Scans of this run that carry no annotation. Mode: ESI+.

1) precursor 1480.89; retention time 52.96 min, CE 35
strong (>30%): 1303.997 1337.838
medium (5-30%): 924.787

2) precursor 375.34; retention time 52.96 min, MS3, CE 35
strong (>30%): 357.286
medium (5-30%): 328.291 358.292
weak (<5%): 227.351 243.260 253.175 271.296 288.217 339.411 340.289

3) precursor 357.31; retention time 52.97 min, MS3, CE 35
strong (>30%): 328.233
medium (5-30%): 243.177 272.192 340.310
weak (<5%): 159.358 173.320 180.071 188.856 190.173 225.029 238.393 245.171 252.454 253.117 255.292 258.259 270.389 271.215 282.315 288.383 322.111 339.079

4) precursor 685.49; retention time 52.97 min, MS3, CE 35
strong (>30%): 457.458 487.360 667.334
medium (5-30%): 439.437 469.386 505.356 523.421 649.461
weak (<5%): 379.449 451.497 589.365 631.623

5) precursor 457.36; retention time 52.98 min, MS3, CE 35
strong (>30%): 439.414
weak (<5%): 150.129 344.249 448.328

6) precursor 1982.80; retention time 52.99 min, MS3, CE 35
strong (>30%): 1969.007
medium (5-30%): 1799.520 1817.788 1860.249 1868.814 1870.651 1877.366 1880.309 1912.104 1938.627 1946.169 1961.406 1967.010 1968.209 1974.054 1975.178
weak (<5%): 1816.463 1879.581 1918.958 1950.276 1954.630 1973.153

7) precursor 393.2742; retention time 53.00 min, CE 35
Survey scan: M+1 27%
strong (>30%): 375.278
medium (5-30%): 357.295
weak (<5%): 328.256 358.188

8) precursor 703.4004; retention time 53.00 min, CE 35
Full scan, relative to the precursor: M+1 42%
strong (>30%): 685.445
medium (5-30%): 457.364 487.448 523.442 541.389 649.425 667.363
weak (<5%): 439.426 469.190 505.314 683.843 692.634 696.236

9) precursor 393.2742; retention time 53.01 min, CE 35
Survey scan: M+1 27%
strong (>30%): 376.262
medium (5-30%): 358.255
weak (<5%): 329.271

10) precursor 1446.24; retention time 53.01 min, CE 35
strong (>30%): 1153.091 1316.257 1386.429 1427.994
medium (5-30%): 492.803 660.615 729.036 749.565 815.550 975.295 1095.584 1132.758 1202.741 1218.090 1229.701 1274.494 1314.159
weak (<5%): 1115.646

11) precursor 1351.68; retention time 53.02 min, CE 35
strong (>30%): 1046.894 1108.029 1213.596 1228.120 1244.480 1268.743 1283.264 1297.000 1333.256
medium (5-30%): 807.600 936.641 1054.844 1205.515

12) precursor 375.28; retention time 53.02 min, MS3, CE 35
strong (>30%): 357.275
medium (5-30%): 328.187 358.243
weak (<5%): 227.178 243.087 245.210 252.851 253.505 271.236 288.192 339.433 340.343 346.090

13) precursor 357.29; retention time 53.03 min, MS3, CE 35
strong (>30%): 328.278
medium (5-30%): 243.192 245.178 253.197 270.264 272.302 310.546 340.359
weak (<5%): 173.305 204.067 208.137 227.312 252.446 268.199 269.164 271.222 275.323 286.196 288.525 309.884 329.443 339.433

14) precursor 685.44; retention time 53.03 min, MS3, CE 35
strong (>30%): 457.416 487.444 667.309
medium (5-30%): 439.403 451.574 505.367 523.465 649.435
weak (<5%): 250.084 379.333 469.351 521.416 631.652

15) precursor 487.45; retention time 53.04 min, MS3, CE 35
strong (>30%): 451.473 469.427
weak (<5%): 342.147 354.376 358.554 360.546 382.227 452.642

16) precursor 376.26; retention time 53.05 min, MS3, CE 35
strong (>30%): 358.255
medium (5-30%): 329.282 359.340
weak (<5%): 225.316 244.235 271.250 272.212 289.201 311.403 340.407 341.276

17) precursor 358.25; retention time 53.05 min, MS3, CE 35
strong (>30%): 329.433
medium (5-30%): 244.370 271.647 272.416 273.237 311.211 328.745 341.244
weak (<5%): 118.761 163.313 195.490 218.034 226.109 243.061 245.051 246.393 254.257 256.388 313.871 323.487 330.230 340.012

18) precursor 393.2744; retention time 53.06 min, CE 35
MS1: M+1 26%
strong (>30%): 375.249
medium (5-30%): 357.267
weak (<5%): 328.356 358.368

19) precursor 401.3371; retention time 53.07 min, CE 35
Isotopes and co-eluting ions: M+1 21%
strong (>30%): 365.392 366.406 383.403
medium (5-30%): 348.375 384.436
weak (<5%): 241.263 242.243 259.236 267.246 271.334 289.344

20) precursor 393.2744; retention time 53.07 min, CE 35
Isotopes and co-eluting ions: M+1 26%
strong (>30%): 376.237
medium (5-30%): 358.376
weak (<5%): 329.198 357.754 359.345

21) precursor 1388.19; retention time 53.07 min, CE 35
strong (>30%): 1209.000 1287.906 1295.505 1315.979 1337.853
medium (5-30%): 665.399 707.163 955.136 1334.412

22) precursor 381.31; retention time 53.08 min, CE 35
strong (>30%): 363.269
weak (<5%): 345.383 369.939 371.796

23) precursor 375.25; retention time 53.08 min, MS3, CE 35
strong (>30%): 357.299
medium (5-30%): 328.373 358.280
weak (<5%): 227.098 243.149 253.249 271.194 288.133 310.296 322.408 339.360 340.456

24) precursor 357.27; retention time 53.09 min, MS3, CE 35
strong (>30%): 328.298
medium (5-30%): 243.204 270.160 271.219 272.190 310.111 339.251
weak (<5%): 208.217 215.358 219.391 225.218 227.230 244.263 245.323 247.429 253.198 258.385 274.783 288.356 294.283 314.258 340.449

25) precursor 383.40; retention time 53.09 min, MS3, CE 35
strong (>30%): 365.425 366.345
medium (5-30%): 267.239 348.462
weak (<5%): 155.021 249.425

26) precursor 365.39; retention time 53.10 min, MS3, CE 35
strong (>30%): 266.348 348.343
medium (5-30%): 253.266 255.276 259.220 268.253 320.118 330.491 347.345
weak (<5%): 135.358 154.194 158.162 196.146 217.578 231.302 248.420 267.256 276.753 281.324 294.226 319.310 336.455

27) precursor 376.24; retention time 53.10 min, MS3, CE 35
strong (>30%): 358.277
medium (5-30%): 329.403 359.332
weak (<5%): 243.169 244.270 272.233 273.250 289.229 311.232 340.272 346.964

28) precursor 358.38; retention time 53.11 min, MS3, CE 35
strong (>30%): 329.285
medium (5-30%): 244.276 254.280 271.977 330.062 341.324
weak (<5%): 161.065 180.108 183.225 207.087 217.695 228.261 231.461 234.164 243.091 273.187 289.312 293.329 309.254 311.136 328.243 340.390

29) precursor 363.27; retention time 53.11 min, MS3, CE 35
strong (>30%): 292.320 346.406
medium (5-30%): 229.255 247.203 274.244 328.529 345.242
weak (<5%): 140.069 164.140 170.345 173.135 176.427 178.177 203.351 219.460 231.254 237.153 249.090 257.149 305.337 316.563

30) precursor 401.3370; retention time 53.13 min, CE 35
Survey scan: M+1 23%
strong (>30%): 365.369 366.365 383.359
medium (5-30%): 348.377 384.450
weak (<5%): 242.150 259.296 267.169 271.271 289.359

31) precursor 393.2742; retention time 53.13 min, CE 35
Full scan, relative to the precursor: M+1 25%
strong (>30%): 376.263
medium (5-30%): 358.200
weak (<5%): 359.308

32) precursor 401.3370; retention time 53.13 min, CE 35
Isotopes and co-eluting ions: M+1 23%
strong (>30%): 366.387 383.390 384.379
medium (5-30%): 365.406 385.448
weak (<5%): 241.224 242.221 250.126 259.144 267.257 268.289 271.234 272.233 296.172

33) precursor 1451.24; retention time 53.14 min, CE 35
strong (>30%): 680.969 1085.021 1343.747 1422.537
medium (5-30%): 738.524 802.657 1268.587

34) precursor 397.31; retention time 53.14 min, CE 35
strong (>30%): 361.330 379.406
medium (5-30%): 239.111 243.162 257.255
weak (<5%): 213.026 255.161 279.288 326.290 343.356 344.345 362.295

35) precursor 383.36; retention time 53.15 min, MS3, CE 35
strong (>30%): 365.384 366.440
medium (5-30%): 267.241 348.402
weak (<5%): 241.174 266.561

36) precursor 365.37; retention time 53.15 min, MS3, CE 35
strong (>30%): 266.191 348.390
medium (5-30%): 253.199 255.112 268.309 281.313 320.359 330.399 347.222
weak (<5%): 151.083 170.200 211.959 221.234 230.900 233.369 238.365 259.247 266.840 278.488 295.032 319.455 337.491

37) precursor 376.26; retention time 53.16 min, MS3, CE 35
strong (>30%): 358.245
medium (5-30%): 329.356 359.375
weak (<5%): 228.007 244.249 246.178 253.301 254.285 271.220 272.214 288.750 328.360 341.297 347.457

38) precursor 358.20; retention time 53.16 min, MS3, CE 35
strong (>30%): 328.719 329.383
medium (5-30%): 207.005 226.211 243.494 244.294 253.185 270.313 272.596 273.292 289.475 311.079 340.428 341.283
weak (<5%): 141.224 218.992 225.087 228.320 234.148 269.317 271.349 323.272

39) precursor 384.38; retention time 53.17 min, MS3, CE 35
strong (>30%): 366.356 367.365
medium (5-30%): 267.206 268.180 348.369 349.409
weak (<5%): 231.380 249.301

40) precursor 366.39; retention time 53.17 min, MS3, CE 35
strong (>30%): 267.156 348.318 349.418
medium (5-30%): 221.282 254.183 255.139 256.340 268.248 269.220 320.524 321.470 330.169 331.250
weak (<5%): 137.283 140.984 149.145 151.148 241.176 251.636 253.246 259.249 277.328

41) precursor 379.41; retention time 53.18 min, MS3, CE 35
strong (>30%): 361.295 362.349
medium (5-30%): 255.180 262.318 263.330 279.273 343.393 344.422
weak (<5%): 188.071 199.273 211.361 221.370 239.073 240.202 244.222 245.268 261.036 264.178 273.272 326.314 333.399 351.394

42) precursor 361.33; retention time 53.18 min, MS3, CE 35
strong (>30%): 255.021 316.384 343.356 344.383
medium (5-30%): 152.361 159.182 174.327 218.263 221.437 245.039 247.349 272.375 290.343 292.319 315.389 326.439
weak (<5%): 123.019 135.399 167.424 227.385 264.287 278.904

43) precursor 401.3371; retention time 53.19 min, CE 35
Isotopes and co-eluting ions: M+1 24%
strong (>30%): 365.380 366.341 383.385
medium (5-30%): 348.399 384.422
weak (<5%): 241.179 259.272 267.263 271.245 289.317 330.337

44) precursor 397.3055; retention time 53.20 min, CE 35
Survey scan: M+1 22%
strong (>30%): 361.321 379.304
medium (5-30%): 239.164 243.244 257.198 343.337
weak (<5%): 213.164 255.145 279.215 326.377 344.275 362.295

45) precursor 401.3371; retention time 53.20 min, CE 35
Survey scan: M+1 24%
strong (>30%): 365.422 366.408 383.409 384.359
medium (5-30%): 348.421 349.340 367.418 385.339
weak (<5%): 241.291 249.212 259.281 260.249 267.288 268.227 271.329 272.248 289.235 290.311

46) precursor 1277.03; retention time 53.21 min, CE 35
strong (>30%): 788.484 822.932 1010.810 1045.350 1171.658 1204.840 1222.438 1230.660
medium (5-30%): 711.436 799.468 811.489 1033.660 1116.034 1141.059 1143.785 1182.377 1196.788 1209.833 1235.904 1240.363 1258.916

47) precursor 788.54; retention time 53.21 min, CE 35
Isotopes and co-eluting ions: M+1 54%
strong (>30%): 603.299 608.252 609.332 623.539 640.334 752.559 758.128 770.593
medium (5-30%): 444.259 594.401 632.396 690.458

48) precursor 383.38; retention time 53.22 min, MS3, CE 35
strong (>30%): 365.449 366.453
medium (5-30%): 267.166 348.223
weak (<5%): 155.337 258.286 259.170 271.060 277.143

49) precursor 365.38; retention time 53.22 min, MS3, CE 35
strong (>30%): 348.319
medium (5-30%): 170.685 250.300 253.301 254.705 255.312 266.382 268.267 319.341 330.380 334.397 347.255
weak (<5%): 126.094 135.244 222.364 237.472 241.328 258.092 267.331 281.323 302.415 320.454

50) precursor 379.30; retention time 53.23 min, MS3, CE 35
strong (>30%): 361.375 362.371
medium (5-30%): 255.211 263.128 279.247 344.434
weak (<5%): 145.003 153.927 182.232 185.001 194.334 211.251 239.301 244.252 245.121 264.379 267.569 280.347 302.421 326.179 333.867 343.510

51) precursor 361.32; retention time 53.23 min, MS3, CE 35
strong (>30%): 255.270 326.363 343.105 344.338
medium (5-30%): 154.129 161.111 173.066 203.335 235.524 237.322 247.414 264.625 272.306 301.217 332.183
weak (<5%): 169.188 197.221 213.256 227.289 292.201 316.257 333.224

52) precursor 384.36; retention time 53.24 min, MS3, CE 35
strong (>30%): 366.419 367.460
medium (5-30%): 267.201 268.206 348.337 349.404 365.801
weak (<5%): 163.233 231.256 249.305 250.378 259.162

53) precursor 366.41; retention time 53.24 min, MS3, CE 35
strong (>30%): 267.284 348.350 349.375
medium (5-30%): 231.114 249.302 254.201 255.103 256.164 260.234 266.577 268.304 269.303 320.456 321.453 324.842 330.487 331.376
weak (<5%): 176.025 185.143 253.278 277.262 294.393

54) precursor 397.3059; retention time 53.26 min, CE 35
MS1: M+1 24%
strong (>30%): 361.347 379.322
medium (5-30%): 239.176 243.106 257.292
weak (<5%): 255.192 279.229 297.144 343.344 344.370 362.338 380.401

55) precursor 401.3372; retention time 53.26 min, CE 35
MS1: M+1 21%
strong (>30%): 366.406 367.433 384.434 385.448
medium (5-30%): 349.275
weak (<5%): 267.121 268.099 272.303 278.292 298.310 328.273

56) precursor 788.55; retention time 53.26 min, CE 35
strong (>30%): 603.625
medium (5-30%): 512.420 601.865 610.419 685.094 703.226 706.591
weak (<5%): 352.171 491.430 535.103 752.116 754.113 770.489 771.662

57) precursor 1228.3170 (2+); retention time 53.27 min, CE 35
strong (>30%): 1887.116 1934.771 1939.012 1955.175
medium (5-30%): 1850.408 1897.161 1926.705 1933.423 1935.844 1957.242 1958.172 1978.428 1994.740
weak (<5%): 1723.644 1856.795 1891.417 1903.489 1909.199 1959.113 1977.606 1981.661 1990.178

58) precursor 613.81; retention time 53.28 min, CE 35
strong (>30%): 343.365 356.033 360.294 365.765 417.245 527.918 569.791 582.492 586.820 595.323 596.014 602.427 606.670
medium (5-30%): 342.221 355.361 425.327 430.238 438.416 557.482 577.442 583.799 603.152

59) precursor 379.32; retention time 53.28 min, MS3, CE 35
strong (>30%): 361.381
medium (5-30%): 279.125 326.384 343.391 344.333 362.395
weak (<5%): 123.012 181.238 193.013 194.079 206.367 211.324 213.024 217.194 240.332 244.150 255.089 263.215 273.195 290.201 315.524 332.642

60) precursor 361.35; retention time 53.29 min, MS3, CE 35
strong (>30%): 255.265 343.324 344.350
medium (5-30%): 154.100 185.023 194.302 199.015 245.033 254.529 262.340 263.521 264.291 272.304 275.166 292.519 305.550 315.276 316.380 326.376 332.548 333.428 334.420

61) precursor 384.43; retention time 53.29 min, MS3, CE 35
strong (>30%): 366.336 367.363
medium (5-30%): 267.278 268.374 349.414
weak (<5%): 156.182 211.418 222.134 239.332 266.062 348.406

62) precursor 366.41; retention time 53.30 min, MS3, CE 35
strong (>30%): 267.269 348.303 349.279
medium (5-30%): 210.013 249.260 253.355 254.121 255.347 259.064 266.182 268.258 269.420 279.344 282.450 295.551 319.417 331.537
weak (<5%): 155.928 217.204 231.369 256.398 321.194

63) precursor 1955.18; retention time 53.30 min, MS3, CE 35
strong (>30%): 1937.027
medium (5-30%): 1768.389 1867.384 1887.132 1898.336 1906.319 1914.905 1929.937 1938.376 1942.278 1944.668 1948.908
weak (<5%): 1687.205 1832.717 1842.754 1854.809 1883.675 1902.934 1913.806 1919.838 1945.680 1953.257

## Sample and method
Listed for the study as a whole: food metagenome, blank sample
Mass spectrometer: LTQ-FT (Thermo Fisher Scientific)
This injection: organism: food metagenome; food: Bread
Study: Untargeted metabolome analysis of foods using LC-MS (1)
